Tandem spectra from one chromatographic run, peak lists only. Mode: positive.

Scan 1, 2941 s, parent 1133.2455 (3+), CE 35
strong (>30%): 1996.1539
medium (5-30%): 1026.2905 1780.3889 1861.8606 1922.7133 1949.8621 1950.9064 1961.0922 1961.8959 1970.3778 1975.1785 1978.8759 1990.6169 1992.6747 1995.1184
weak (<5%): 876.1670 1041.1675 1056.2405 1143.6626 1554.6725 1849.9457 1871.3113 1882.9177 1886.1125 1911.2045 1919.3099 1929.9386 1952.3083 1972.9423 1976.5736 1980.5480 1984.3031 1985.8513 1986.9489 1991.5844 1998.2626

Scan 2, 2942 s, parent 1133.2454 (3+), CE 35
strong (>30%): 1948.0847 1984.7478 1988.1775 1994.2107
medium (5-30%): 1105.9885 1364.4165 1396.9707 1770.1600 1890.3547 1896.2018 1916.5343 1919.5431 1931.4049 1942.4491 1950.0907 1952.1775 1960.0316 1962.6779 1965.5802 1967.1510 1980.0428 1990.0276 1991.7728 1992.6498
weak (<5%): 917.7491 963.8457 1291.4968 1413.6913 1867.8282 1892.0790 1899.5568 1928.4962 1944.9934 1963.7245 1986.3492 1996.4039

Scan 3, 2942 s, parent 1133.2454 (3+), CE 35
strong (>30%): 962.5765 1928.2313 1941.5375 1949.4186 1955.1488 1969.6786 1977.6749 1988.2550 1999.7214
medium (5-30%): 736.4983 737.4660 867.8734 1115.4183 1185.3823 1361.4556 1732.3522 1851.9597 1857.1700 1858.3649 1872.1863 1891.7997 1901.3409 1903.9402 1908.3800 1930.9420 1931.8068 1938.0043 1945.4646 1953.6663 1954.4554 1956.0090 1957.8937 1978.4988 1981.2181 1987.2196 1996.0060

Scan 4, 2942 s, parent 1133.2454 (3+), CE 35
strong (>30%): 962.5143 1912.0853 1938.9080 1950.0365 1979.1106 1982.9764 1993.5872
medium (5-30%): 517.5392 641.4670 735.5735 736.2542 737.3195 797.5200 961.4866 967.2893 1060.9563 1114.4940 1310.2942 1866.1202 1881.8944 1890.9767 1896.2771 1898.7565 1901.5365 1906.0873 1918.0657 1946.4103 1958.1222 1962.1595 1968.2957 1974.6862 1981.9827 1986.4216 1987.3733 1990.9115 1997.7545

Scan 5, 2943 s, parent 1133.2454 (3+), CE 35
strong (>30%): 1961.9509 1984.2931 1990.2303 1997.6658
medium (5-30%): 962.6576 1021.8287 1079.6606 1096.5630 1175.6252 1263.5140 1802.3241 1840.2576 1876.0214 1883.7307 1939.5062 1955.8802 1958.4139 1960.0975 1963.8138 1968.4625 1970.6379 1976.1473 1983.3351 1991.1086 1998.3416
weak (<5%): 355.2832 657.0768 913.0663 967.9651 971.0493 1170.9939 1847.7006 1969.6316 1973.7694 1974.9617 1978.3951

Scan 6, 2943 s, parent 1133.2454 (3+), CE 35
strong (>30%): 1935.1140 1982.7004 1999.6036
medium (5-30%): 1874.3474 1899.7902 1933.6355 1960.9994 1963.5182 1967.9193 1978.4714 1980.5940 1983.5959 1986.2125 1992.3632 1996.0085 1996.7913 1998.2634
weak (<5%): 963.3085 1113.9221 1184.5615 1748.7968 1906.2424 1917.4113 1919.8778 1927.4532 1928.8181 1930.7301 1950.8743 1952.8124 1975.2968 1976.8621 1989.3464 1994.7346

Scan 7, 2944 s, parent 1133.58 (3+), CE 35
strong (>30%): 1942.5911 1951.8539 1991.9574 1992.8087
medium (5-30%): 737.4091 961.5314 962.4951 1871.5726 1939.2688 1966.0450 1972.2340 1982.4982 1990.8840 1999.1190
weak (<5%): 735.4326 797.4281 855.4519 938.9114 944.5719 1114.6487 1810.5228 1829.5536 1835.8547 1849.5367 1882.2552 1888.3782 1918.0035 1925.2719 1933.0696 1949.9142 1955.3324 1964.5436 1973.3778 1975.8446 1988.3396 1989.7230

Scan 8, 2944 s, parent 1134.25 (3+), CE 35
strong (>30%): 1988.4572 1992.6663 1998.8724
medium (5-30%): 1613.4794 1736.6223 1864.8300 1885.1503 1921.3585 1940.2894 1943.9264 1948.9498 1951.0348 1955.2795 1956.2797 1959.8362 1969.4353 1974.7889 1978.2836 1979.7009 1985.3156 1991.8837 1995.9210 1999.7557
weak (<5%): 962.3652 1101.5593 1200.3542 1397.3910 1880.0052 1901.0887 1921.9709 1926.9764 1938.5687 1947.7367 1962.8329 1976.9393 1990.7737

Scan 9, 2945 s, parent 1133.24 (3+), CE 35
strong (>30%): 967.5444 1778.8835 1876.6746 1938.0852 1943.2693 1945.5851 1976.0374 1978.6176 1981.3485 1985.2479 1995.7654
medium (5-30%): 640.5188 642.6462 736.5555 737.5291 944.7715 961.5963 962.4238 966.5413 1047.7145 1115.7302 1459.6443 1825.8698 1861.7133 1868.9540 1912.6478 1915.2130 1924.0994 1931.0013 1940.8123 1942.4202 1956.2938 1987.8342 1993.2186 1997.6667 1999.7863

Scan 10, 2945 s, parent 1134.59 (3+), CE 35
strong (>30%): 1894.3734 1924.0585 1943.8854 1974.0399 1988.7863 1990.2645
medium (5-30%): 738.3054 1036.6144 1072.9656 1095.2843 1100.3688 1121.6617 1203.6333 1337.4933 1373.6661 1398.2085 1493.4623 1572.0530 1872.4197 1878.6462 1897.3534 1925.6068 1929.4924 1930.6864 1942.3011 1943.2379 1946.0570 1947.1368 1952.2606 1957.1917 1975.1179 1979.7377 1986.9001 1993.9838
weak (<5%): 490.1583 1832.0870

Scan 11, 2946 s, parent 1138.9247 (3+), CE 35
strong (>30%): 1998.0603
weak (<5%): 1952.4934

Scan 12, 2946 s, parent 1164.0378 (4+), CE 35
strong (>30%): 1953.9890 1978.4667 1992.5424
medium (5-30%): 1148.0200 1868.3033 1890.4879 1899.7406 1921.0627 1950.6183 1961.0223 1967.0286 1971.6589 1986.9021 1990.3054 1999.5397
weak (<5%): 953.4908 981.0619 1066.8824 1103.1396 1112.7013 1251.9779 1272.2732 1892.0004 1895.3368 1930.6115 1964.6180 1968.4094 1976.0486 1977.0641 1983.3336 1984.6498 1987.5486 1988.3500 1995.4166

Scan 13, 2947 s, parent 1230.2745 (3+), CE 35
strong (>30%): 1963.5242 1997.5084
medium (5-30%): 1877.2689 1878.2888 1908.0134 1921.4998 1930.3114 1946.2406 1976.1234 1977.7396 1995.4061 1999.7404
weak (<5%): 1884.0277 1950.6434 1967.1208 1970.9767 1980.7863 1983.3043 1986.7103 1987.6488 1988.7028 1991.9957 1993.0165

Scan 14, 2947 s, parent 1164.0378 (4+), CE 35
strong (>30%): 1985.3127 1993.0900
medium (5-30%): 1864.5129 1892.1144 1908.3499 1912.6757 1920.2914 1924.4550 1942.0756 1943.4948 1953.2498 1956.7543 1971.3173 1972.6073 1976.0809 1982.3396 1991.3226 1997.7142 1998.7439
weak (<5%): 1765.3616 1856.3588 1902.6000 1950.2795 1966.5354 1999.8656

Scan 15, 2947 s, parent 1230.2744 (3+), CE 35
strong (>30%): 1969.9698 1987.6351 1990.7670 1998.8915
medium (5-30%): 1903.0851 1936.8102 1940.4747 1947.3337 1960.9127 1966.2609 1967.4797 1968.6927 1979.9186 1988.8883 1991.7375
weak (<5%): 1806.4889 1885.8127 1913.0035 1937.5374 1938.2958 1939.1174 1944.0891 1944.9576 1953.2062 1961.6160 1972.2654 1974.3971 1986.0188 1996.6322

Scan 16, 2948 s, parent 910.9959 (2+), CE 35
strong (>30%): 883.9396 1818.7843
medium (5-30%): 830.0248 850.9205 869.1431 874.9828 880.3353 892.9787 959.2720 967.2138 1100.3396 1212.4777
weak (<5%): 738.4883 753.9708 760.3732 797.0173 814.7231 865.8434 885.9598 952.5698 960.4680 1024.9668 1066.5847 1148.5907 1152.6981

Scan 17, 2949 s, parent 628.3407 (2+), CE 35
strong (>30%): 475.3281 781.4710
medium (5-30%): 553.8216 603.3555 653.4222 1007.4420 1106.6407

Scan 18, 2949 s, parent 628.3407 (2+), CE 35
strong (>30%): 475.2553 781.4759
medium (5-30%): 476.2232 553.8343 603.2846 653.4435 782.5941 1106.4972 1107.5532
weak (<5%): 654.4266 716.5211 908.5707 1007.5622 1008.5491

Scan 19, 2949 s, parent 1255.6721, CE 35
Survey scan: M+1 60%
strong (>30%): 1057.5813
medium (5-30%): 781.5651 1106.5742
weak (<5%): 583.4878 682.4139 908.4507

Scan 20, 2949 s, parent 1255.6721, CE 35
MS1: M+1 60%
strong (>30%): 1057.5923 1058.6801
medium (5-30%): 583.3782 781.5154 782.5757 1106.5935 1107.6936
weak (<5%): 682.4459 908.4934 1007.6293

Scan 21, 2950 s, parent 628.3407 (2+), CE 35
strong (>30%): 475.2817 781.5284 782.5187
medium (5-30%): 476.3543 554.0070 603.3270 653.4357 1007.5084 1106.5842 1107.5959
weak (<5%): 604.3697 654.5461 716.4182 1008.5279

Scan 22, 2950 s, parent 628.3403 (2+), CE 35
strong (>30%): 475.3452 781.5262 1106.7610
medium (5-30%): 553.7641 603.3331 653.4512 1007.3987
weak (<5%): 454.8572 529.3855 540.4219 716.3020 908.7492 1106.0052 1138.5857

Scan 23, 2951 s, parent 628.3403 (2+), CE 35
strong (>30%): 475.2441 781.4670
medium (5-30%): 476.3610 553.8904 603.3187 653.4376 782.5430 1007.5139 1106.5098 1107.6157
weak (<5%): 540.4075 604.2894 654.4083

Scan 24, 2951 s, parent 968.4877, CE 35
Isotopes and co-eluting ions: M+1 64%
strong (>30%): 740.3069
weak (<5%): 641.3889 712.2199 722.5019

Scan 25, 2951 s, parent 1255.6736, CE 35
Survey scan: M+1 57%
strong (>30%): 1057.5791
medium (5-30%): 781.5156 1106.5933
weak (<5%): 583.4395 682.5015 908.4882 1007.6122 1237.7788

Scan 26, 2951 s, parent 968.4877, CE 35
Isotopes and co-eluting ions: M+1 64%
strong (>30%): 740.3286 741.4154
medium (5-30%): 712.4087
weak (<5%): 713.4272

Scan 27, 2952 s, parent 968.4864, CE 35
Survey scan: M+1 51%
strong (>30%): 740.3163
medium (5-30%): 712.3132
weak (<5%): 641.3687

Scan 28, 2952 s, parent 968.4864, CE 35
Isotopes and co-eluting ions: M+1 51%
strong (>30%): 740.3336 741.4523
medium (5-30%): 713.3160 723.4186
weak (<5%): 533.2602 642.2493 712.2468

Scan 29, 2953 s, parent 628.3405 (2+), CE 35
strong (>30%): 475.2975 781.5203
medium (5-30%): 553.8447 603.3421 653.4127 1007.4739 1106.6782

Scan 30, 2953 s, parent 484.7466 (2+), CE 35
strong (>30%): 641.1773 740.3879
medium (5-30%): 229.2003 328.2473 420.8000 450.1041
weak (<5%): 315.0138 461.6571 654.3259 712.3126 837.4893 840.3201

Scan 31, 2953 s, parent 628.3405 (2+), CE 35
strong (>30%): 475.2581 781.4930
medium (5-30%): 476.3697 553.7930 603.3005 653.4078 782.5602 1106.5685 1107.5341
weak (<5%): 539.7784 1007.5168

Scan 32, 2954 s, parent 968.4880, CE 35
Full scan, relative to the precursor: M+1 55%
strong (>30%): 740.3086
medium (5-30%): 712.2894
weak (<5%): 641.3118 722.5255

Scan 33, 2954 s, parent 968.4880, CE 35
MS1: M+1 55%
strong (>30%): 740.3223 741.3539
weak (<5%): 712.4520

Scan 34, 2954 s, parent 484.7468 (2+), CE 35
strong (>30%): 641.3145 740.3945
medium (5-30%): 229.1452 328.2041 420.7223 450.1441
weak (<5%): 315.0863 654.2977 712.3574 837.4422 840.3558

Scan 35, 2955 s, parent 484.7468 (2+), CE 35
strong (>30%): 229.1355 641.2669 740.3398
medium (5-30%): 328.2538 420.8096 450.2483 642.2651 741.3412
weak (<5%): 230.2490 315.1317 329.3010 654.2224 837.3400 840.2436

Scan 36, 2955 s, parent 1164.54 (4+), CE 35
strong (>30%): 1870.6174 1934.3494 1953.0173 1957.9247 1995.9563 1998.5261
medium (5-30%): 1818.6639 1872.8297 1883.7454 1897.8412 1899.6848 1929.8513 1943.4244 1945.7766 1947.7596 1949.1605 1960.6360 1969.1083 1976.7496 1979.5125 1987.2043 1989.1111 1992.0311 1993.5632
weak (<5%): 1128.4359 1337.9431 1475.9108 1753.1283 1895.9261 1908.2679 1916.2878 1935.2981 1956.9451 1962.7296 1970.6941 1986.4476

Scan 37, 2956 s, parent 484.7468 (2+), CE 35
strong (>30%): 641.2886 740.3242
medium (5-30%): 229.2058 328.2945 420.7523 450.3154
weak (<5%): 315.0632 419.1623 654.3444 712.4265 837.3660 840.4507

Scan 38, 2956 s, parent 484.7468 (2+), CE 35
strong (>30%): 641.2308 740.3254
medium (5-30%): 229.1298 328.2364 450.1623 642.2294 654.2733 741.3174
weak (<5%): 315.0947 419.2953 420.7105 475.8170 613.3065 712.3593 837.4826 840.3084

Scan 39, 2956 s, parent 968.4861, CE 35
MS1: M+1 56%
strong (>30%): 740.5060 741.3719 742.3809
weak (<5%): 642.1452 696.4433 712.5058 713.3894 723.4642

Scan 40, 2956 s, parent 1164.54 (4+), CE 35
strong (>30%): 1873.7889 1953.5968 1962.1727 1966.0521 1990.5543 1995.0677 1999.1809
medium (5-30%): 1866.6135 1887.7184 1922.9740 1923.9471 1946.0128 1950.2701 1975.9143 1977.8679 1992.1710 1997.6451
weak (<5%): 1099.6526 1123.3500 1130.7200 1146.1138 1224.3948 1438.2319 1540.5620 1926.5829 1949.5306 1964.9896 1971.5892 1974.6741 1977.0924 1979.7496 1980.9786 1986.7513 1988.1752 1993.0914 1996.0956

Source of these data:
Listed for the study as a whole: food metagenome, blank sample
Mass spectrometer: LTQ-FT (Thermo Fisher Scientific)
This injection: organism: food metagenome; food: Lactic acid bacteria beverages
Title: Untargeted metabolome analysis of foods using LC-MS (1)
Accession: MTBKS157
